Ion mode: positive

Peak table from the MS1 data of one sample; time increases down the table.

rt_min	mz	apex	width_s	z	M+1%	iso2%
9.73	145.933	1.4e1	4	-	-	-
9.74	109.022	6.1e0	7	-	-	-
9.77	100.511	3.4e1	26	-	-	-
9.77	140.006	1.3e1	3	-	-	-
9.77	111.983	9.4e0	4	-	-	-
9.78	102.038	1.5e1	4	-	-	-
9.78	260.885	7.1e0	4	-	-	-
9.79	113.016	2.5e1	3	-	-	-
9.79	114.013	9.4e0	5	-	-	-
9.80	110.019	6.0e1	6	-	-	-
9.81	184.991	7.3e1	5	-	-	-
9.81	128.959	3.4e1	5	-	-	-
9.81	159.969	2.7e1	7	-	-	-
9.82	156.976	3.1e1	5	-	-	-
9.82	100.008	1.0e1	6	-	-	-
9.83	141.962	6.7e1	7	-	-	-
9.83	282.918	1.7e1	5	-	-	-
9.83	139.022	1.2e1	4	-	-	-
9.83	101.004	6.9e0	3	-	-	-
9.83	140.004	7.1e0	6	-	-	-
9.84	187.990	6.1e0	5	-	-	-
9.85	100.508	3.7e1	6	-	-	-
9.85	101.073	1.6e1	5	-	-	-
9.85	102.034	9.1e0	4	-	-	-
9.85	204.970	8.1e0	4	-	-	-
9.86	239.890	4.1e0	4	-	-	-
9.89	111.539	1.3e1	6	-	-	-
9.89	234.941	1.0e1	2	-	-	-
9.90	284.904	1.0e1	5	-	-	-
9.90	107.076	3.0e0	4	-	-	-
9.91	110.021	6.9e1	15	-	-	-
9.91	142.998	1.2e1	3	-	-	-
9.91	114.966	8.1e0	3	-	-	-
9.92	258.886	1.7e1	5	-	-	-
9.92	124.952	5.1e0	6	-	-	-
9.94	113.965	4.4e1	8	-	-	-
9.95	147.967	1.5e1	4	-	-	-
9.95	101.069	1.5e1	7	-	-	-
9.97	111.521	4.1e1	23	-	-	-
9.97	157.996	2.4e1	5	-	-	-
9.98	107.081	3.0e0	4	-	-	-
9.99	101.043	1.2e1	5	-	-	-
10.00	160.962	5.5e0	3	-	-	-
10.00	241.884	3.9e1	5	-	-	-
10.01	113.969	3.9e1	13	-	-	-
10.02	115.965	8.1e0	3	-	-	-
10.04	234.947	5.1e0	4	-	-	-
10.05	139.034	1.3e1	3	-	-	-
10.05	196.009	6.3e0	4	-	-	-
10.05	113.021	2.9e1	9	-	-	-
10.05	140.992	2.3e1	4	-	-	-
10.05	145.952	2.1e1	3	-	-	-
10.05	100.007	9.3e0	4	-	-	-
10.07	415.221	5.7e1	5	-	-	-
10.08	130.007	1.1e1	9	-	-	-
10.10	130.968	8.2e1	5	-	-	-
10.10	101.510	6.1e0	3	-	-	-
10.11	102.041	9.1e0	6	-	-	-
10.11	241.884	3.8e1	5	-	-	-
10.11	128.954	3.4e1	4	-	-	-
10.11	448.263	6.4e0	4	-	-	-
10.12	437.207	4.2e1	5	-	-	-
10.12	159.967	2.6e1	5	-	-	-
10.12	112.529	1.5e1	3	-	-	-
10.15	159.971	2.4e1	4	-	-	-
10.16	182.984	5.0e1	8	-	-	-
10.16	111.522	4.5e1	13	-	-	-
10.16	100.509	4.3e1	5	-	-	-
10.16	158.008	2.8e1	5	-	-	-
10.17	115.958	6.1e0	4	-	-	-
10.19	154.992	3.0e1	2	-	-	-
10.19	139.992	2.5e1	6	-	-	-
10.19	153.979	1.8e1	3	-	-	-
10.19	187.961	1.2e1	3	-	-	-
10.19	113.510	3.0e0	4	-	-	-
10.22	275.883	1.0e1	4	-	-	-
10.22	181.002	6.1e0	3	-	-	-
10.22	110.528	1.5e1	8	-	-	-
10.22	157.040	7.1e0	4	-	-	-
10.24	141.964	8.3e1	31	-	-	-
10.24	241.882	4.6e1	4	-	-	-
10.24	111.114	5.4e0	6	-	-	-
10.25	100.022	9.1e0	3	-	-	-
10.25	239.889	7.1e0	4	-	-	-
10.26	143.964	3.6e1	9	-	-	-
10.26	100.009	7.1e0	7	-	-	-
10.27	143.960	2.6e1	5	-	-	-
10.27	367.134	1.8e1	5	-	-	-
10.29	149.954	1.1e1	6	-	-	-
10.30	139.023	1.7e1	4	-	-	-
10.32	184.990	7.3e1	8	-	-	-
10.32	144.983	1.5e1	6	-	-	-
10.32	142.962	7.1e0	4	-	-	-
10.33	109.023	7.1e0	6	-	-	-
10.33	101.009	5.1e0	6	-	-	-
10.36	101.085	9.2e0	4	-	-	-
10.36	236.916	7.9e0	4	-	-	-
10.37	182.983	4.9e1	4	-	-	-
10.37	153.972	1.5e1	5	-	-	-
10.37	306.896	5.1e0	4	-	-	-
10.38	115.969	1.1e1	4	-	-	-
10.38	183.971	5.1e0	5	-	-	-
10.38	112.511	1.9e1	6	-	-	-
10.39	367.150	2.7e1	6	-	-	-
10.39	100.021	1.1e1	6	-	-	-
10.39	102.034	9.4e0	3	-	-	-
10.39	1033.583	7.1e0	3	-	-	-
10.41	131.984	8.8e0	5	-	-	-
10.42	113.020	2.1e1	3	-	-	-
10.43	100.510	4.2e1	22	-	-	-
10.43	101.068	1.4e1	7	-	-	-
10.43	243.911	7.3e0	6	-	-	-
10.43	137.977	5.1e0	6	-	-	-
10.43	408.831	3.0e0	5	-	-	-
10.43	111.522	4.0e1	9	-	-	-
10.43	110.515	1.2e1	7	-	-	-
10.43	254.938	6.1e0	8	-	-	-
10.44	545.389	6.1e0	3	-	-	-
10.45	142.978	2.1e1	2	-	-	-
10.46	139.018	1.1e1	4	-	-	-
10.47	141.960	7.7e1	7	-	-	-
10.47	112.969	8.9e0	3	-	-	-
10.48	115.966	1.2e1	3	-	-	-
10.48	100.009	9.1e0	7	-	-	-
10.49	112.515	2.4e1	6	-	-	-
10.49	101.050	9.1e0	3	-	-	-
10.49	159.968	2.8e1	4	-	-	-
10.50	130.971	7.7e1	7	-	-	-
10.50	171.990	2.6e1	4	-	-	-
10.51	126.967	9.1e0	3	-	-	-
10.51	154.955	6.7e0	5	-	-	-
10.51	101.519	6.1e0	4	-	-	-
10.52	181.122	1.5e1	6	-	-	-
10.52	187.952	8.1e0	4	-	-	-
10.54	518.331	2.8e1	5	-	-	-
10.54	112.521	2.4e1	5	-	-	-
10.54	306.905	9.8e0	4	-	-	-
10.54	253.895	6.1e0	4	-	-	-
10.55	111.520	3.9e1	4	-	-	-
10.55	367.139	1.5e1	5	-	-	-
10.56	241.889	4.2e1	5	-	-	-
10.56	101.071	2.0e1	5	-	-	-
10.58	141.964	7.1e1	3	-	-	-
10.59	144.983	1.9e1	4	-	-	-
10.59	110.519	9.7e0	4	-	-	-
10.59	213.883	5.1e0	6	-	-	-
10.61	172.976	2.1e1	7	-	-	-
10.64	113.018	3.1e1	15	-	-	-
10.64	100.015	1.3e1	9	-	-	-
10.65	158.007	2.4e1	4	-	-	-
10.65	142.997	8.1e0	5	-	-	-
10.65	146.986	5.1e0	5	-	-	-
10.65	303.888	2.0e1	5	-	-	-
10.65	175.032	3.0e0	5	-	-	-
10.66	204.986	5.5e0	5	-	-	-
10.67	141.962	7.5e1	6	-	-	-
10.67	112.519	3.0e1	7	-	-	-
10.67	149.964	2.1e1	4	-	-	-
10.67	101.515	6.2e0	4	-	-	-
10.68	100.505	2.9e1	5	-	-	-
10.68	119.056	5.1e0	4	-	-	-
10.69	143.959	3.5e1	3	-	-	-
10.69	700.368	1.4e1	4	-	-	-
10.70	101.044	1.3e1	4	-	-	-
10.71	114.022	7.1e0	4	-	-	-
10.72	184.986	8.4e1	4	-	-	-
10.72	101.073	1.9e1	7	-	-	-
10.73	223.983	1.3e1	6	-	-	-
10.73	304.887	9.1e0	3	-	-	-
10.73	114.974	9.1e0	7	-	-	-
10.75	113.968	4.2e1	6	-	-	-
10.76	128.946	1.5e1	5	-	-	-
10.76	109.531	4.1e0	6	-	-	-
10.76	147.965	1.7e1	3	-	-	-
10.76	101.011	5.1e0	5	-	-	-
10.76	370.836	5.1e0	5	-	-	-
10.76	101.515	5.1e0	7	-	-	-
10.77	242.897	9.3e0	6	-	-	-
10.78	243.872	1.1e1	4	-	-	-
10.79	101.515	5.1e0	7	-	-	-
10.80	145.958	2.1e1	3	-	-	-
10.80	131.980	7.1e0	4	-	-	-
10.80	466.820	3.0e0	4	-	-	-
10.81	130.969	7.3e1	33	-	-	-
10.81	256.896	1.1e1	3	-	-	-
10.82	126.968	7.9e0	2	-	-	-
10.82	114.969	6.1e0	5	-	-	-
10.82	147.044	5.0e0	7	-	-	-
10.82	236.944	1.7e1	3	-	-	-
10.82	130.009	1.2e1	4	-	-	-
10.82	111.954	5.1e0	4	-	-	-
10.84	159.970	1.9e1	4	-	-	-
10.85	100.513	4.1e1	4	-	-	-
10.85	113.014	3.1e1	4	-	-	-
10.85	172.973	2.4e1	4	-	-	-
10.85	139.981	2.0e1	6	-	-	-
10.85	126.964	7.1e0	3	-	-	-
10.85	224.993	4.1e0	3	-	-	-
10.86	185.982	1.2e1	6	-	-	-
10.87	101.063	1.9e1	4	-	-	-
10.87	148.969	8.1e0	2	-	-	-
10.87	110.518	1.2e1	7	-	-	-
10.87	112.964	1.0e1	5	-	-	-
10.87	180.981	4.1e0	4	-	-	-
10.88	149.960	1.4e1	6	-	-	-
10.88	100.011	1.0e1	4	-	-	-
10.88	101.093	8.1e0	5	-	-	-
10.91	144.988	1.4e1	4	-	-	-
10.92	141.963	7.4e1	8	-	-	-
10.92	100.508	3.6e1	6	-	-	-
10.92	140.960	1.8e1	4	-	-	-
10.92	111.978	1.6e1	4	-	-	-
10.93	145.925	9.2e0	5	-	-	-
10.93	165.983	1.4e1	4	-	-	-
10.93	625.630	4.1e0	4	-	-	-
10.95	102.034	1.3e1	5	-	-	-
10.95	129.062	6.9e0	5	-	-	-
10.96	111.521	4.7e1	24	-	-	-
10.96	126.003	4.1e0	4	-	-	-
10.97	145.951	2.3e1	5	-	-	-
10.98	110.521	9.1e0	3	-	-	-
10.98	172.001	1.9e1	5	-	-	-
10.98	149.962	1.5e1	4	-	-	-
10.98	125.970	8.1e0	5	-	-	-
10.98	188.979	6.1e0	3	-	-	-
11.00	100.511	4.5e1	8	-	-	-
11.00	115.976	8.1e0	6	-	-	-
11.00	175.043	5.0e0	3	-	-	-
11.04	111.524	4.8e1	6	-	-	-
11.04	111.978	1.2e1	5	-	-	-
11.04	146.983	8.1e0	5	-	-	-
11.04	238.925	4.1e0	3	-	-	-
11.06	111.520	4.7e1	4	-	-	-
11.07	128.955	2.5e1	5	-	-	-
11.08	102.025	1.4e1	4	-	-	-
11.09	154.993	3.2e1	4	-	-	-
11.09	109.516	4.4e0	3	-	-	-
11.10	182.983	5.8e1	5	-	-	-
11.10	153.984	2.2e1	7	-	-	-
11.11	243.888	2.1e1	10	-	-	-
11.11	358.834	6.1e0	3	-	-	-
11.12	139.987	2.8e1	5	-	-	-
11.12	101.040	7.3e0	3	-	-	-
11.12	166.981	7.1e0	3	-	-	-
11.14	110.020	8.5e1	71	-	-	-
11.14	100.507	4.0e1	5	-	-	-
11.14	110.521	1.8e1	6	-	-	-
11.14	108.020	5.1e0	7	-	-	-
11.15	141.965	7.2e1	2	-	-	-
11.15	478.297	3.1e1	4	-	-	-
11.15	102.508	4.1e0	4	-	-	-
11.15	169.984	1.4e1	5	-	-	-
11.16	109.524	8.0e0	7	-	-	-
11.17	306.891	1.2e1	5	-	-	-
11.17	160.973	5.6e0	2	-	-	-
11.17	129.033	5.1e0	5	-	-	-
11.18	113.969	3.3e1	4	-	-	-
11.19	241.889	4.7e1	5	-	-	-
11.19	112.525	2.7e1	5	-	-	-
11.19	145.956	1.9e1	4	-	-	-
11.20	128.956	2.9e1	4	-	-	-
11.20	137.082	4.1e0	5	-	-	-
11.20	102.032	1.0e1	4	-	-	-
11.20	112.966	9.8e0	4	-	-	-
11.21	520.342	6.9e1	5	-	-	-
11.24	115.977	7.1e0	6	-	-	-
11.25	139.984	2.5e1	6	-	-	-
11.25	110.519	1.6e1	7	-	-	-
11.26	141.965	8.4e1	9	-	-	-
11.26	100.512	4.3e1	4	-	-	-
11.27	144.988	1.4e1	4	-	-	-
11.28	113.971	3.0e1	2	-	-	-
11.28	149.947	1.7e1	4	-	-	-
11.31	241.887	4.7e1	7	-	-	-
11.31	111.517	3.8e1	6	-	-	-
11.34	223.985	2.5e1	6	-	-	-
11.34	144.999	7.1e0	4	-	-	-
11.34	259.896	5.1e0	3	-	-	-
11.36	182.982	6.4e1	4	-	-	-
11.36	147.958	9.1e0	4	-	-	-
11.36	130.971	5.6e1	18	-	-	-
11.36	100.509	4.0e1	12	-	-	-
11.36	113.967	3.8e1	9	-	-	-
11.36	113.024	3.2e1	4	-	-	-
11.40	113.014	2.5e1	4	-	-	-
11.42	141.960	7.4e1	5	-	-	-
11.42	148.962	1.2e1	5	-	-	-
11.42	112.116	5.1e0	5	-	-	-
11.43	158.006	2.1e1	5	-	-	-
11.43	522.369	1.2e1	3	-	-	-
11.43	129.058	8.8e0	4	-	-	-
11.44	128.953	2.2e1	4	-	-	-
11.45	102.030	1.2e1	5	-	-	-
11.46	140.001	2.0e1	4	-	-	-
11.48	172.981	2.5e1	4	-	-	-
11.48	130.010	1.1e1	4	-	-	-
11.49	142.986	1.6e1	3	-	-	-
11.49	148.970	1.0e1	5	-	-	-
11.50	110.019	7.6e1	7	-	-	-
11.51	241.891	4.3e1	3	-	-	-
11.51	165.987	2.8e1	8	-	-	-
11.53	156.970	2.2e1	4	-	-	-
11.54	100.509	5.0e1	11	-	-	-
11.54	112.516	2.6e1	10	-	-	-
11.54	141.010	2.3e1	7	-	-	-
11.54	111.975	1.0e1	7	-	-	-
11.54	130.009	9.3e0	4	-	-	-
11.55	243.884	1.5e1	8	-	-	-
11.57	143.964	4.1e1	4	-	-	-
11.58	158.006	2.0e1	5	-	-	-
11.58	112.511	2.0e1	4	-	-	-
11.58	101.080	1.9e1	7	-	-	-
11.59	154.981	4.4e1	8	-	-	-
11.59	153.973	1.9e1	5	-	-	-
11.60	101.012	9.2e0	4	-	-	-
11.62	114.022	1.2e1	3	-	-	-
11.62	137.975	9.8e0	3	-	-	-
11.63	199.987	1.4e1	4	-	-	-
11.64	143.960	4.8e1	6	-	-	-
11.64	140.001	1.8e1	4	-	-	-
11.64	102.028	1.4e1	3	-	-	-
11.64	110.521	1.4e1	4	-	-	-
11.64	185.981	1.3e1	8	-	-	-
11.66	353.270	3.2e1	6	-	-	-
11.69	113.970	2.9e1	6	-	-	-
11.69	110.522	1.6e1	6	-	-	-
11.71	165.980	2.4e1	5	-	-	-
11.72	124.965	7.1e0	5	-	-	-
11.72	101.522	4.5e0	5	-	-	-
11.73	100.511	5.4e1	10	-	-	-
11.74	274.862	1.0e1	4	-	-	-
11.74	128.025	5.1e0	4	-	-	-
11.75	128.948	2.3e1	4	-	-	-
11.75	113.522	4.1e0	4	-	-	-
11.76	108.020	7.1e0	3	-	-	-
11.77	111.522	6.1e1	16	-	-	-
11.79	119.058	7.1e0	3	-	-	-
11.80	223.992	3.5e1	4	-	-	-
11.81	165.985	2.5e1	6	-	-	-
11.82	140.990	3.6e1	4	-	-	-
11.83	130.973	4.6e1	3	-	-	-
11.83	101.039	8.4e0	6	-	-	-
11.84	112.518	3.5e1	4	-	-	-
11.84	158.002	2.0e1	3	-	-	-
11.84	139.969	1.8e1	5	-	-	-
11.84	286.905	1.4e1	8	-	-	-
11.84	110.520	1.4e1	7	-	-	-
11.85	241.892	5.0e1	4	-	-	-
11.85	101.506	1.1e1	4	-	-	-
11.86	100.015	1.8e1	4	-	-	-
11.86	415.335	1.1e1	3	-	-	-
11.86	110.526	1.5e1	5	-	-	-
11.89	114.019	1.5e1	12	-	-	-
11.90	172.986	2.6e1	6	-	-	-
11.90	140.963	2.1e1	5	-	-	-
11.90	130.012	1.0e1	4	-	-	-
11.90	129.056	7.1e0	8	-	-	-
11.90	153.950	6.1e0	4	-	-	-
11.91	101.073	2.5e1	8	-	-	-
11.91	176.965	7.1e0	4	-	-	-
11.92	130.972	4.0e1	5	-	-	-
11.92	243.895	2.4e1	4	-	-	-
11.93	528.416	1.4e1	4	-	-	-
11.93	147.957	8.6e0	3	-	-	-
11.95	139.991	3.3e1	6	-	-	-
11.95	159.965	1.7e1	5	-	-	-
11.95	126.969	1.2e1	7	-	-	-
11.96	154.965	3.2e1	4	-	-	-
11.96	100.017	1.6e1	7	-	-	-
11.96	169.978	1.0e1	4	-	-	-
11.97	313.242	8.4e1	5	-	-	-
11.97	111.523	6.3e1	5	-	-	-
11.97	128.951	1.9e1	11	-	-	-
11.97	459.338	3.0e1	5	-	-	-
11.98	195.997	2.9e1	4	-	-	-
11.98	144.984	2.3e1	7	-	-	-
11.99	335.282	3.6e1	5	-	-	-
11.99	423.343	2.7e1	2	-	-	-
12.00	113.019	3.6e1	8	-	-	-
12.00	102.513	9.1e0	5	-	-	-
12.01	165.982	3.2e1	6	-	-	-
12.01	172.981	2.7e1	5	-	-	-
12.02	416.295	1.0e1	4	-	-	-
12.02	169.973	1.3e1	4	-	-	-
12.03	112.529	2.1e1	4	-	-	-
12.03	274.860	1.2e1	2	-	-	-
12.04	110.523	1.7e1	4	-	-	-
12.04	102.025	8.1e0	5	-	-	-
12.05	146.981	8.1e0	4	-	-	-
12.06	128.951	1.3e1	4	-	-	-
12.06	577.439	1.0e1	5	-	-	-
12.07	139.987	4.1e1	9	-	-	-
12.07	396.319	1.5e1	5	-	-	-
12.07	126.977	1.2e1	3	-	-	-
12.08	100.510	6.0e1	58	-	-	-
12.08	143.966	4.6e1	7	-	-	-
12.08	145.959	2.6e1	4	-	-	-
12.10	101.514	9.1e0	7	-	-	-
12.11	366.325	2.9e1	5	-	-	-
12.12	242.890	1.3e1	6	-	-	-
